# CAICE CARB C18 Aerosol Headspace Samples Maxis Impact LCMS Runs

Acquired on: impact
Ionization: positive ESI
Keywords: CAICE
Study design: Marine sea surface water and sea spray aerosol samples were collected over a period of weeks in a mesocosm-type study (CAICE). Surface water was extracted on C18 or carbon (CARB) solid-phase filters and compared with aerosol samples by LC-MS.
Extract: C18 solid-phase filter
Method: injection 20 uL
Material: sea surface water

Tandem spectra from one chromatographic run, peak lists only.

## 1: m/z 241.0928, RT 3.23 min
# m/z	Abundance
98.9753	0.141
134.8330	0.040
169.0763	0.320
170.0814	0.097
178.1610	0.043
196.0848	0.069
197.0739	0.101
198.0808	0.492
199.0780	0.123
223.1007	0.056
224.1564	0.043
226.0746	1.000
227.0781	0.138
228.0814	0.038

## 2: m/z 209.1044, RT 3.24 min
# m/z	Abundance
143.0629	0.290
144.0409	0.249
156.0812	0.301
157.0778	0.471
158.0840	0.259
168.0756	0.254
171.0784	0.249
182.0761	0.301
183.0802	0.497
183.0998	0.259
184.0891	1.000
185.0669	0.378
194.0693	0.508
195.0771	0.647

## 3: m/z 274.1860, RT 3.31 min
# m/z	Abundance
128.9525	0.090
131.0586	0.077
132.0678	0.216
132.9694	0.090
145.0773	0.084
146.0770	0.094
159.0921	0.136
215.1706	0.089
229.1698	0.402
230.1784	0.169
230.2227	0.079
257.1660	1.000
258.1701	0.169
274.1899	0.261

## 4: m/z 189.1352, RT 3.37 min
# m/z	Abundance
114.9455	0.050
119.0610	0.135
125.1155	0.064
131.0272	0.053
131.0587	0.369
131.0947	0.053
131.9872	0.050
132.0682	1.000
133.0744	0.139
145.0764	0.210
146.0832	0.122
158.0965	0.052
159.0852	0.057
161.1061	0.084

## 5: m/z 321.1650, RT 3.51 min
# m/z	Abundance
87.0658	0.126
104.9924	0.167
138.1342	0.094
235.0962	0.228
248.1081	0.255
260.1154	0.099
274.1375	0.116
283.1904	0.093
286.1361	0.094
289.1411	0.091
291.1619	1.000
292.1623	0.592
303.1620	0.445
304.1630	0.110

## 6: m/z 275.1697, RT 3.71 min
# m/z	Abundance
131.0340	0.128
131.0619	0.195
132.0703	0.286
145.0747	0.226
146.0929	0.141
187.1203	0.177
201.1416	0.136
229.1693	0.597
230.1737	0.116
257.1656	1.000
257.2946	0.148
258.1707	0.233
273.1845	0.123
275.1724	0.239

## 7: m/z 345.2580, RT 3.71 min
# m/z	Abundance
64.0058	0.111
107.0791	0.121
133.0755	1.000
145.1630	0.109
161.1289	0.118
184.1293	0.135
196.1695	0.758
197.1719	0.188
211.0862	0.118
213.2031	0.109
216.9772	0.133
274.1122	0.118
303.1190	0.109
329.1754	0.128

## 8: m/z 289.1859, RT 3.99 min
# m/z	Abundance
131.0613	0.114
132.0668	0.313
145.0788	0.195
146.0748	0.091
157.0705	0.109
159.0904	0.098
222.0861	0.098
243.1870	0.326
244.1916	0.177
248.0979	0.130
248.1224	0.093
271.1810	1.000
272.1825	0.425
273.1859	0.090

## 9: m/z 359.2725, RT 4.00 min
# m/z	Abundance
98.9723	0.108
106.1284	0.138
133.0773	1.000
133.1068	0.161
134.0816	0.106
143.0789	0.106
163.0708	0.108
190.1464	0.117
195.0670	0.126
210.1850	0.609
210.2232	0.110
356.2345	0.110
357.2223	0.120
359.2717	0.133

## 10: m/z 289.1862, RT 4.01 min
# m/z	Abundance
132.0670	0.184
145.0744	0.193
172.0979	0.109
173.1094	0.127
187.1230	0.069
209.9376	0.068
216.1548	0.066
243.1871	0.139
244.1989	0.081
244.2106	0.192
247.1067	0.126
248.0992	0.125
271.1830	1.000
272.1879	0.299

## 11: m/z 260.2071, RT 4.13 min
# m/z	Abundance
92.0449	0.087
98.9736	0.133
111.0791	0.075
119.0863	0.090
128.1404	0.195
132.9806	0.089
133.0762	1.000
134.0768	0.151
135.0802	0.094
146.9510	0.081
154.9370	0.075
158.9954	0.070
172.0980	0.064
193.0862	0.097

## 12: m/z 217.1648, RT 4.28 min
# m/z	Abundance
92.0488	0.073
98.9744	0.057
104.0532	0.054
119.0577	0.087
131.0590	0.305
132.0672	1.000
133.0710	0.069
145.0433	0.055
145.0788	0.223
146.0802	0.094
153.0788	0.053
154.9767	0.071
176.1074	0.062
215.1534	0.069

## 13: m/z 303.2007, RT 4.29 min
# m/z	Abundance
100.9367	0.091
104.0694	0.081
113.0623	0.071
129.8961	0.074
132.0686	0.263
145.0734	0.083
146.0819	0.078
171.0823	0.078
215.9651	0.071
257.2018	0.460
258.1972	0.127
273.2570	0.080
285.1976	1.000
286.1995	0.209

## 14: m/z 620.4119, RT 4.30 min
# m/z	Abundance
274.9365	0.106
311.9516	0.106
331.9548	0.219
351.9622	0.166
393.9707	0.300
413.9769	0.212
415.9770	0.137
455.9892	0.412
475.9891	0.255
477.9879	0.514
540.0065	1.000
541.0087	0.158
558.0136	0.379
559.0208	0.109

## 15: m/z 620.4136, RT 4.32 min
# m/z	Abundance
289.9453	0.092
329.9522	0.112
331.9571	0.128
393.9694	0.111
413.9817	0.124
415.9747	0.186
455.9854	0.195
475.9953	0.170
476.9960	0.080
477.9883	0.351
478.9934	0.149
540.0037	1.000
541.0091	0.092
558.0172	0.302

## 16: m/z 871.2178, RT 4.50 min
# m/z	Abundance
44.9991	0.059
104.9618	0.054
133.0861	0.058
233.1915	1.000
234.1972	0.205
513.3250	0.068
544.9525	0.052
580.7986	0.053
622.0278	0.167
623.0003	0.055
642.8374	0.057
644.2449	0.056
708.4525	0.057
737.2521	0.052

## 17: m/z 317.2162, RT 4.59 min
# m/z	Abundance
122.9210	0.085
132.0675	0.228
133.0724	0.118
145.0751	0.199
146.0808	0.087
187.1231	0.117
243.1908	0.087
269.1941	0.092
271.2173	0.245
272.2234	0.122
274.1419	0.088
299.2144	1.000
300.2175	0.156
301.2181	0.118

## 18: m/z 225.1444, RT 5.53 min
# m/z	Abundance
109.0618	0.322
119.0907	0.436
145.0600	0.322
149.0624	0.329
149.0936	0.322
165.1265	0.322
167.0691	0.544
168.0731	0.463
177.0904	0.383
177.1141	0.363
180.1359	0.329
195.1008	0.873
200.9904	0.356
210.1273	1.000

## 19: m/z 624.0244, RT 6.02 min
# m/z	Abundance
248.9751	0.023
269.9339	0.023
331.9598	0.036
351.9619	0.038
393.9730	0.047
413.9733	0.038
415.9716	0.023
455.9857	0.041
475.9854	0.027
477.9890	0.073
540.0059	0.155
541.0084	0.028
558.0143	0.055
622.0273	1.000

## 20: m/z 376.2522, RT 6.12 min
# m/z	Abundance
105.0148	0.344
123.0842	0.333
124.0878	0.268
125.0733	0.323
158.0816	0.317
198.1868	0.257
209.1261	1.000
215.1270	0.311
275.1771	0.574
292.2045	0.355
293.1923	0.913
302.1848	0.552
303.1848	0.503
358.2517	0.306

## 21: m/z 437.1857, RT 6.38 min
# m/z	Abundance
92.0521	0.417
119.0936	0.621
120.0876	0.495
135.0806	0.515
136.0817	0.447
148.0668	0.466
189.9243	0.388
220.9732	0.437
222.9698	0.408
231.9307	0.456
260.9660	0.388
261.0142	0.398
303.1191	1.000
308.2505	0.437

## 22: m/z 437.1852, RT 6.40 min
# m/z	Abundance
107.0873	0.667
119.0907	0.815
119.1081	0.834
120.0845	0.611
133.1137	0.667
184.8937	0.852
237.1781	0.482
262.9745	0.778
272.9906	0.667
284.9467	0.648
331.8397	0.371
336.9925	1.000
368.1782	0.444
373.0860	0.629

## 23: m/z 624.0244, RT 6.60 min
# m/z	Abundance
289.9474	0.024
331.9519	0.032
393.9753	0.032
413.9789	0.029
415.9757	0.035
416.9774	0.022
455.9857	0.036
475.9916	0.036
477.9880	0.052
540.0057	0.164
541.0144	0.036
558.0136	0.067
622.0292	1.000
624.0294	0.029

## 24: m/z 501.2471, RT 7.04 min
# m/z	Abundance
128.9753	0.377
184.8925	0.403
187.0333	0.333
201.0909	0.333
222.9704	0.333
223.0736	1.000
239.0684	0.447
269.0046	0.351
287.8646	0.465
293.9969	0.456
306.9324	0.360
322.9670	0.386
348.8793	0.368
441.2310	0.368

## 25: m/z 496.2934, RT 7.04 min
# m/z	Abundance
107.0528	0.253
141.0647	0.182
159.0755	0.517
160.0814	0.166
184.8928	0.146
201.0865	1.000
202.0889	0.236
219.1011	0.168
219.1785	0.305
262.9714	0.164
262.9944	0.115
287.0487	0.117
307.1296	0.154
392.9479	0.117

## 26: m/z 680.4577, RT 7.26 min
# m/z	Abundance
186.9951	0.181
200.2420	0.125
383.1405	0.159
439.2043	0.397
495.2670	0.769
496.2832	0.442
497.2686	0.177
551.3284	1.000
552.3208	0.365
607.3889	0.646
608.3855	0.413
663.4373	0.456
664.4514	0.449
666.4761	0.150

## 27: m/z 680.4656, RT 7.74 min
# m/z	Abundance
188.0056	0.080
254.9874	0.100
403.2598	0.080
408.8456	0.078
440.2063	0.146
495.2662	0.583
496.1885	0.098
496.2738	0.407
551.3253	1.000
552.3348	0.258
607.3868	0.493
608.3893	0.206
663.4499	0.561
664.4592	0.337

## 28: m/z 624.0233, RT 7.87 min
# m/z	Abundance
191.9646	0.040
247.9323	0.051
248.9798	0.035
269.9355	0.033
298.9505	0.039
318.8352	0.033
329.9628	0.033
415.9644	0.041
476.0000	0.069
477.9877	0.067
540.0023	0.119
541.0131	0.038
558.0104	0.035
622.0295	1.000

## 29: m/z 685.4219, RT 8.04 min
# m/z	Abundance
254.9815	1.000
256.9919	0.475
268.9983	0.921
336.8980	0.535
342.8810	0.554
363.1441	0.485
394.9770	0.475
439.1995	0.505
440.2016	0.475
496.2709	0.753
552.3240	0.743
553.3293	0.525
626.5569	0.495
666.4813	0.495

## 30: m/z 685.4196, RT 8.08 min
# m/z	Abundance
104.9948	0.545
187.0012	0.491
266.9888	0.473
304.9681	0.655
454.9792	0.436
496.2583	0.509
497.2773	1.000
552.3220	0.582
553.3198	0.536
553.3569	0.455
554.3290	0.754
593.2831	0.482
648.7968	0.482
664.4396	0.491

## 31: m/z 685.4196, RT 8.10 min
# m/z	Abundance
268.9987	0.903
379.9046	0.451
403.9314	0.496
440.2001	0.619
441.2131	0.655
453.0557	0.478
496.2668	1.000
497.2758	0.991
525.3395	0.469
552.3307	0.956
554.3384	0.717
558.6682	0.504
622.8695	0.575
665.4437	0.593

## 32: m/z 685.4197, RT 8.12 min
# m/z	Abundance
131.0776	0.254
211.9919	0.303
268.9963	0.356
396.8490	0.283
440.2149	0.434
495.2576	0.376
551.3135	0.254
552.3369	0.664
553.3375	1.000
554.3298	0.268
608.3894	0.561
609.3901	0.415
664.5234	0.263
665.4603	0.478

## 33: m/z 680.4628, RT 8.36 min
# m/z	Abundance
266.8968	0.059
268.9990	0.063
383.1393	0.085
439.2000	0.212
440.2046	0.102
495.2653	1.000
496.2701	0.196
551.3283	0.683
552.3321	0.188
607.3928	0.592
608.3971	0.167
609.3940	0.102
663.4588	0.457
664.4590	0.206

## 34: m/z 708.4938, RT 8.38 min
# m/z	Abundance
187.0011	0.184
268.9965	0.152
335.9939	0.121
439.1994	0.292
495.2686	0.958
496.2689	0.422
551.3304	1.000
552.3264	0.386
553.3347	0.173
607.3896	0.435
608.4020	0.233
609.3898	0.150
663.4481	0.666
664.4542	0.417

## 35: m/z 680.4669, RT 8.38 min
# m/z	Abundance
269.0006	0.137
384.1552	0.099
439.2055	0.291
495.2670	0.985
496.2679	0.228
497.2694	0.123
551.3288	1.000
552.3311	0.230
552.4171	0.085
607.3917	0.969
608.3939	0.448
609.3922	0.124
663.4539	0.646
664.4585	0.277

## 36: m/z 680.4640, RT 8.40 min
# m/z	Abundance
268.9987	0.106
439.2019	0.428
440.2075	0.070
495.2672	0.998
496.2678	0.307
497.2828	0.075
551.3286	1.000
552.3313	0.277
553.3347	0.066
607.3912	0.591
608.3929	0.457
609.3981	0.075
663.4498	0.660
664.4520	0.284

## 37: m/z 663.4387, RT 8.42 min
# m/z	Abundance
104.9944	0.179
184.8871	0.150
186.9948	0.254
228.9827	0.142
268.9963	0.439
383.1296	0.207
439.2027	0.309
440.2088	0.171
495.2635	1.000
496.2708	0.441
551.3308	0.476
552.3290	0.211
607.3975	0.557
608.3931	0.283

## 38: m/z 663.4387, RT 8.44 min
# m/z	Abundance
106.9969	0.149
186.9979	0.218
214.9727	0.180
269.0020	0.152
383.1400	0.173
384.1590	0.208
439.2003	0.313
495.2617	0.953
496.2740	0.367
551.3309	1.000
552.3289	0.263
607.3896	0.318
608.3909	0.168
622.0244	0.403

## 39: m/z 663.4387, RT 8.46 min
# m/z	Abundance
104.9895	0.138
186.9994	0.171
266.8926	0.198
269.0019	0.210
383.1322	0.144
439.2094	0.357
440.2175	0.243
495.2682	1.000
496.2633	0.303
551.3220	0.433
552.3323	0.206
607.3934	0.315
608.3952	0.167
622.0206	0.359

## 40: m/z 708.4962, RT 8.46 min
# m/z	Abundance
228.9843	0.208
268.9922	0.149
437.4511	0.143
439.2066	0.208
495.2659	0.699
495.3228	0.136
496.2632	0.230
551.3250	1.000
552.3365	0.320
553.3428	0.151
607.3926	0.635
608.3901	0.403
663.4460	0.892
664.4610	0.493

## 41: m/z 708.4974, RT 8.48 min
# m/z	Abundance
104.9902	0.233
228.9831	0.174
268.9975	0.243
439.1955	0.203
495.2658	1.000
496.2634	0.310
497.2734	0.143
551.3281	0.826
552.3338	0.460
553.3239	0.161
607.3916	0.851
608.3948	0.230
663.4544	0.376
664.4638	0.240

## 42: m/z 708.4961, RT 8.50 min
# m/z	Abundance
104.9913	0.134
186.9924	0.134
269.0039	0.141
439.1976	0.211
440.2014	0.173
495.2651	0.960
496.2645	0.393
551.3295	0.834
552.3303	0.360
607.3906	1.000
608.4001	0.339
663.4531	0.902
664.4545	0.414
665.4677	0.136

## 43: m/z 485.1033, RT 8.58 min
# m/z	Abundance
105.0191	0.363
149.0463	0.742
174.0788	0.374
223.0636	0.626
224.0611	0.385
226.0445	0.527
268.0035	0.390
282.0596	0.500
299.0648	0.522
300.0689	0.484
301.0560	1.000
302.0618	0.456
357.0706	0.456
466.0485	0.368

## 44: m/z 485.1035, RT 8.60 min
# m/z	Abundance
129.9984	0.122
184.8888	0.104
186.9930	0.145
208.0289	0.188
210.0450	0.117
223.0636	0.151
225.0577	0.113
268.9748	0.104
284.0469	0.122
300.0564	0.111
301.0595	0.147
341.3240	0.120
357.0750	0.153
485.1107	1.000

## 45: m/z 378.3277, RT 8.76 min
# m/z	Abundance
129.9850	0.603
143.0819	0.776
151.9841	0.552
171.9866	0.707
195.0179	0.483
220.1060	0.448
234.0748	0.638
260.1103	0.638
294.0253	0.483
304.2466	0.707
334.2036	1.000
339.2370	0.983
371.9516	0.465
376.3288	0.517

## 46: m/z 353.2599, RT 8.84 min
# m/z	Abundance
101.0090	0.111
104.9916	1.000
121.0983	0.109
128.9554	0.117
149.1365	0.106
163.1502	0.109
184.8943	0.106
186.9991	0.554
211.9807	0.111
269.0006	0.186
271.9577	0.119
321.3050	0.125
338.3329	0.204
338.3788	0.141

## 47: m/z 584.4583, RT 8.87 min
# m/z	Abundance
177.1111	0.301
178.1484	0.263
186.9949	1.000
211.9922	0.301
239.1492	0.269
266.8984	0.339
268.9964	0.355
272.1019	0.323
285.2769	0.409
308.8770	0.280
338.9203	0.274
357.1861	0.263
357.9231	0.301
581.2899	0.269

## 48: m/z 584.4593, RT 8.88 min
# m/z	Abundance
89.0554	0.312
133.0858	0.880
141.1590	0.284
186.9962	1.000
197.2343	0.301
234.1566	0.306
254.9885	0.372
262.9817	0.328
269.0023	0.372
282.2818	0.268
285.2833	0.355
310.0171	0.284
339.9568	0.279
342.3258	0.279

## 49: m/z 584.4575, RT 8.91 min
# m/z	Abundance
104.9925	0.639
128.9497	0.615
141.1593	0.369
186.9958	0.946
187.9978	0.692
212.0008	0.408
240.9576	0.362
253.0421	0.400
254.9913	0.485
269.0017	1.000
299.3053	0.516
329.3388	0.423
523.9509	0.392
557.5508	0.400

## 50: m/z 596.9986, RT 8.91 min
# m/z	Abundance
104.9907	0.201
186.9972	1.000
222.9738	0.112
227.2222	0.112
254.9877	0.124
255.2358	0.112
260.9059	0.127
266.8888	0.371
267.8998	0.203
268.9996	0.290
270.0047	0.230
310.3137	0.122
388.7739	0.112
595.2780	0.112

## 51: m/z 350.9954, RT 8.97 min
# m/z	Abundance
65.8941	0.119
94.0865	0.105
104.9910	1.000
106.0011	0.126
123.0018	0.093
184.8903	0.282
186.9960	0.583
187.9979	0.096
252.1036	0.093
269.0045	0.224
270.0034	0.114
308.1156	0.086
309.0308	0.089
314.9135	0.093

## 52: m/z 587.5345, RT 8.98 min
# m/z	Abundance
104.9928	1.000
127.0744	0.721
128.9554	0.605
175.0382	0.628
177.1181	0.698
184.8906	0.768
186.9986	0.605
188.9808	0.651
222.9654	0.523
266.8887	0.733
269.0020	0.698
342.8709	0.523
434.9851	0.523
585.5328	0.733

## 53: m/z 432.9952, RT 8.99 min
# m/z	Abundance
104.9925	0.516
128.9554	0.103
140.1616	0.108
184.8911	0.160
184.9755	0.100
185.8881	0.108
186.9971	1.000
188.0014	0.123
205.9956	0.110
211.9981	0.095
243.1451	0.095
271.1057	0.118
283.2452	0.125
431.4464	0.103

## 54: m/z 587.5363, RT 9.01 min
# m/z	Abundance
104.9948	0.766
199.1662	0.850
230.9484	0.766
326.9388	0.733
343.2170	0.750
344.2198	0.783
367.9506	0.783
376.8649	0.933
412.2837	0.750
505.5042	0.733
527.4207	0.900
528.4031	0.733
552.8934	0.800
585.5433	1.000

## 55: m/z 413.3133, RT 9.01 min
# m/z	Abundance
166.9772	0.625
179.0892	0.528
184.8812	1.000
186.9918	0.764
236.9891	0.542
262.9884	0.569
305.1210	0.556
310.3178	0.750
350.3453	0.542
369.1340	0.639
371.1565	0.986
373.1714	0.528
374.2521	0.778
411.3152	0.528

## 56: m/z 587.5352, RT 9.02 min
# m/z	Abundance
104.9888	0.824
184.8972	0.632
184.9756	0.662
196.9889	0.662
226.8749	0.809
228.9866	0.662
249.9770	0.706
256.9767	0.647
327.2062	0.853
332.9831	0.868
348.8943	1.000
418.2285	0.647
431.2647	0.941
585.5318	0.912

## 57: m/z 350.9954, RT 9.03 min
# m/z	Abundance
99.0479	0.120
104.9911	1.000
105.0173	0.078
144.9337	0.091
154.1762	0.078
184.8904	0.303
184.9771	0.109
186.9961	0.581
188.0010	0.095
224.1008	0.082
224.8725	0.080
265.0565	0.114
269.0052	0.162
303.3142	0.095

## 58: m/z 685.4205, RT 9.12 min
# m/z	Abundance
172.9809	0.297
229.0055	0.302
268.9931	0.372
360.8434	0.322
399.0298	0.281
441.2085	0.412
496.2722	0.493
497.2775	1.000
552.3333	0.513
553.3335	0.714
608.3928	0.342
609.3983	0.875
664.4568	0.382
665.4627	0.523

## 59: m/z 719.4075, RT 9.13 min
# m/z	Abundance
172.9783	0.546
186.9938	0.593
211.9799	0.400
228.9870	1.000
279.9814	0.400
284.9266	0.385
348.8754	0.377
367.8234	0.408
392.9961	0.531
418.0194	0.392
428.8711	0.369
473.1909	0.385
474.9952	0.369
663.9673	0.431

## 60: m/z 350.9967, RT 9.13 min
# m/z	Abundance
62.0449	0.083
104.9909	1.000
137.1265	0.113
162.9464	0.111
171.1030	0.117
175.0322	0.092
184.1697	0.150
184.8899	0.341
184.9802	0.092
186.9940	0.728
188.0081	0.090
196.0960	0.092
266.8974	0.134
269.0005	0.180

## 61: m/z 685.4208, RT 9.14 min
# m/z	Abundance
228.9907	0.389
268.9948	0.517
357.1475	0.447
440.2131	0.773
496.2600	0.506
497.2716	1.000
552.3362	0.663
553.3427	0.651
554.3527	0.407
608.3889	0.622
609.3964	0.389
610.4056	0.558
629.1083	0.372
665.4526	0.744

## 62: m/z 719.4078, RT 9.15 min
# m/z	Abundance
128.9573	0.416
228.9834	1.000
268.9993	0.682
292.9546	0.396
309.9885	0.344
325.1365	0.312
344.9941	0.331
392.9823	0.747
397.2724	0.351
425.1035	0.351
430.9124	0.318
455.4966	0.331
577.0388	0.312
619.0237	0.318

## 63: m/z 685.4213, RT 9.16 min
# m/z	Abundance
184.8992	0.396
268.9948	0.326
341.1854	0.239
439.2058	0.374
440.2070	0.278
496.2713	0.413
497.2769	0.618
552.3238	0.513
553.3289	0.605
569.8053	0.322
574.9550	0.274
609.3933	1.000
626.5914	0.235
665.4489	0.352

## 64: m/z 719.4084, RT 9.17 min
# m/z	Abundance
133.0908	0.129
172.9784	0.150
228.9843	0.265
251.9954	0.122
266.8842	0.126
268.9956	0.208
285.2726	0.122
292.9613	0.157
348.8051	0.119
443.9587	0.112
488.8494	0.124
495.2856	0.117
717.4070	0.129
719.4190	1.000

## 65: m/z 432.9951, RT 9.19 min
# m/z	Abundance
104.9906	0.529
105.9932	0.088
107.0235	0.083
128.9493	0.114
170.9729	0.083
171.1212	0.078
184.8892	0.309
184.9775	0.087
186.9954	1.000
187.9972	0.078
202.8928	0.080
255.2445	0.072
269.0071	0.188
431.1763	0.072

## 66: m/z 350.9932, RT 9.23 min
# m/z	Abundance
65.0379	0.109
104.9920	0.873
119.0605	0.094
164.1444	0.085
184.8884	0.371
184.9097	0.125
186.9943	1.000
187.0254	0.091
187.9947	0.112
225.2209	0.112
268.9980	0.317
291.8938	0.109
338.0196	0.096
349.1806	0.091

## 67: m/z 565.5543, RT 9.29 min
# m/z	Abundance
227.1978	0.142
280.2671	0.134
282.2816	0.756
299.3043	0.331
308.2894	0.147
309.3256	0.178
310.3122	1.000
311.3181	0.207
327.3422	0.181
401.3062	0.129
526.8991	0.150
529.8611	0.126
552.4528	0.139
563.5997	0.131

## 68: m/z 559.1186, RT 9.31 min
# m/z	Abundance
223.0656	0.563
224.0710	0.396
225.0452	0.405
225.0655	0.367
227.0399	0.585
228.9848	0.680
267.0000	0.415
283.0544	0.627
286.0107	0.380
299.0637	0.475
301.0617	0.547
356.0721	0.484
357.0710	1.000
358.0723	0.627

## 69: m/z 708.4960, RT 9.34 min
# m/z	Abundance
439.2025	0.194
495.2666	0.838
496.2726	0.274
497.2713	0.097
551.3288	1.000
551.4086	0.045
552.3307	0.292
553.3340	0.112
607.3912	0.922
608.3935	0.362
609.4023	0.102
663.4535	0.543
664.4541	0.299
665.4564	0.107

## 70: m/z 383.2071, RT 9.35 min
# m/z	Abundance
104.9950	0.074
117.0705	0.083
128.9755	0.093
136.1109	0.090
184.8894	0.140
209.1667	0.073
227.1769	0.085
245.1642	0.086
301.2115	1.000
302.1025	0.073
302.2178	0.140
303.1264	0.074
315.1074	0.069
369.1222	0.152

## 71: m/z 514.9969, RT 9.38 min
# m/z	Abundance
54.9376	0.078
104.9910	0.461
105.9946	0.129
128.9541	0.084
159.1136	0.069
184.8908	0.370
185.8885	0.137
186.9970	1.000
188.9995	0.078
268.8938	0.083
268.9986	0.622
270.0001	0.071
334.1081	0.071
351.0007	0.081

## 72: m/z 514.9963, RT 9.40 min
# m/z	Abundance
104.9920	0.557
184.8937	0.420
185.8875	0.165
186.9969	1.000
187.9953	0.239
189.0048	0.187
190.0479	0.113
191.0085	0.111
225.8897	0.109
266.8947	0.250
269.0009	0.493
291.9004	0.122
293.9887	0.122
435.2492	0.107

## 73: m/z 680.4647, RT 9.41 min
# m/z	Abundance
186.9965	0.125
269.0000	0.186
439.2051	0.217
440.2104	0.083
495.2645	1.000
496.2663	0.215
551.3276	0.778
552.3284	0.348
553.3334	0.083
607.3908	0.671
608.3983	0.287
609.3927	0.094
663.4515	0.458
664.4550	0.401

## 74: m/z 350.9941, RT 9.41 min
# m/z	Abundance
45.9055	0.081
50.9898	0.090
104.9192	0.102
104.9908	1.000
105.9995	0.098
184.1537	0.098
184.8883	0.560
185.8868	0.240
186.9944	0.708
188.9966	0.092
225.9000	0.081
242.1624	0.081
264.1366	0.096
268.9991	0.165

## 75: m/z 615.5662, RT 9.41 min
# m/z	Abundance
165.0960	0.138
184.8843	0.202
221.0902	0.149
226.8781	0.191
228.9864	0.149
282.8395	0.143
283.0520	0.146
283.2845	0.273
299.3091	0.146
304.9743	0.141
308.8843	0.223
357.0740	0.146
567.5956	0.135
615.5753	1.000

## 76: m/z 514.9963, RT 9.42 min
# m/z	Abundance
104.9916	0.729
107.0446	0.070
126.8278	0.070
184.8904	0.324
186.9959	1.000
188.0003	0.097
261.0985	0.096
266.8894	0.073
268.8932	0.066
269.0008	0.401
279.0469	0.075
289.8863	0.069
429.2923	0.108
429.3310	0.230

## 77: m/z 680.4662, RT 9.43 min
# m/z	Abundance
186.9954	0.115
268.9997	0.113
439.2067	0.171
440.2104	0.109
495.2644	1.000
496.2705	0.221
551.3319	0.879
552.3346	0.342
553.3355	0.147
607.3924	0.803
608.3956	0.364
609.3957	0.117
663.4546	0.599
664.4570	0.464

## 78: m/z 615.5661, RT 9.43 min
# m/z	Abundance
105.0069	0.450
184.8912	0.953
187.0014	0.395
222.0896	0.419
228.0231	0.465
228.9804	0.612
289.0067	0.442
300.0669	0.426
311.3033	0.465
357.0819	0.419
360.0703	0.411
371.1621	1.000
414.2074	0.411
581.2604	0.419

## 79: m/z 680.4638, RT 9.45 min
# m/z	Abundance
186.9958	0.217
268.9949	0.182
439.2048	0.303
495.2656	0.902
496.2726	0.222
497.2785	0.132
551.3304	0.913
552.3311	0.419
607.3926	1.000
608.3925	0.403
609.4077	0.136
663.4518	0.477
664.4562	0.212
665.4578	0.180

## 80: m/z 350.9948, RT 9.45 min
# m/z	Abundance
47.9906	0.068
104.9918	1.000
105.9890	0.097
121.8479	0.087
151.9718	0.078
184.8900	0.302
184.9783	0.055
185.8936	0.080
186.9950	0.524
189.0000	0.072
225.8845	0.067
266.8920	0.070
268.9994	0.198
291.8912	0.070

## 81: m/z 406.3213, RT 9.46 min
# m/z	Abundance
161.0159	0.187
174.0922	0.124
184.8871	0.124
185.8903	0.169
186.9931	0.204
195.1288	0.145
228.9852	0.111
241.0194	0.137
254.9785	0.108
255.7635	0.093
333.3136	0.100
360.3249	1.000
361.3251	0.150
364.2333	0.102

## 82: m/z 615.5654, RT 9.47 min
# m/z	Abundance
128.9526	0.286
150.0436	0.303
162.9114	0.274
184.8928	0.332
219.0686	0.337
227.1951	0.286
268.9946	0.469
349.2481	0.280
367.2109	0.354
371.1603	1.000
418.7937	0.343
449.9001	0.297
453.1676	0.377
485.9182	0.297

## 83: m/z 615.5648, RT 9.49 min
# m/z	Abundance
266.9500	0.308
268.9935	0.517
282.2817	0.419
283.9379	0.314
344.1419	0.325
357.0677	0.529
371.1654	1.000
372.1637	0.389
373.1368	0.302
385.2332	0.320
390.2885	0.325
453.1631	0.337
465.2378	0.308
551.3508	0.320

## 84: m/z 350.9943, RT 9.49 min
# m/z	Abundance
104.9920	1.000
116.1321	0.062
135.1199	0.092
184.8900	0.666
185.8922	0.172
186.9958	0.694
187.9977	0.096
189.9659	0.135
266.8900	0.076
267.8414	0.084
268.9952	0.378
269.9965	0.068
288.0878	0.090
288.2634	0.070

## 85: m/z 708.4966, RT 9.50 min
# m/z	Abundance
227.2030	0.056
439.2052	0.201
495.2670	1.000
496.2667	0.265
497.2689	0.052
551.3293	0.924
552.3308	0.332
553.3370	0.111
607.3931	0.658
608.3939	0.263
609.3907	0.088
663.4535	0.719
664.4555	0.334
665.4581	0.083

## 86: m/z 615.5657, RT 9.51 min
# m/z	Abundance
104.9968	0.636
133.0842	0.671
204.9435	0.671
221.0821	1.000
239.0874	0.659
269.0335	0.741
287.0122	0.612
357.0623	0.788
371.1571	0.694
373.0946	0.647
402.9991	0.788
418.0570	0.612
422.9854	0.765
428.7569	0.647

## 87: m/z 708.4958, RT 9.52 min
# m/z	Abundance
227.2042	0.066
439.2036	0.168
495.2678	0.828
496.2717	0.397
497.2726	0.069
551.3295	0.949
552.3339	0.428
607.3934	1.000
608.3971	0.417
609.3985	0.094
663.4540	0.626
663.5546	0.069
664.4585	0.360
665.4570	0.097

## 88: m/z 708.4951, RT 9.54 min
# m/z	Abundance
439.2007	0.195
440.2091	0.106
495.2679	1.000
496.2710	0.332
551.3279	0.851
552.3314	0.353
607.3914	0.963
608.3945	0.350
609.3942	0.125
663.4560	0.747
664.4590	0.396
665.4587	0.130
705.5137	0.101
706.5135	0.118

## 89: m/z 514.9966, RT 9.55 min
# m/z	Abundance
104.9901	0.375
137.0920	0.088
138.8884	0.084
164.9202	0.084
184.8919	0.156
186.9950	1.000
194.1439	0.101
239.1553	0.086
241.1614	0.091
266.9828	0.150
267.1680	0.086
268.9993	0.496
324.2236	0.117
449.2635	0.086

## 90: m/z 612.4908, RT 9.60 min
# m/z	Abundance
149.0484	0.324
239.0939	0.764
266.9990	0.279
281.0524	0.418
281.2991	0.360
282.2833	1.000
309.3284	0.296
310.3132	0.828
311.3158	0.277
327.3377	0.277
355.0714	0.621
356.0725	0.289
357.0673	0.444
565.5737	0.293

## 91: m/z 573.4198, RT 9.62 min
# m/z	Abundance
104.9878	0.577
119.0607	0.307
142.8225	0.331
166.0893	0.337
184.8918	1.000
186.9996	0.613
202.8934	0.288
246.9519	0.343
253.2857	0.282
266.8985	0.626
346.7910	0.478
347.8484	0.288
387.8021	0.313
535.5071	0.294
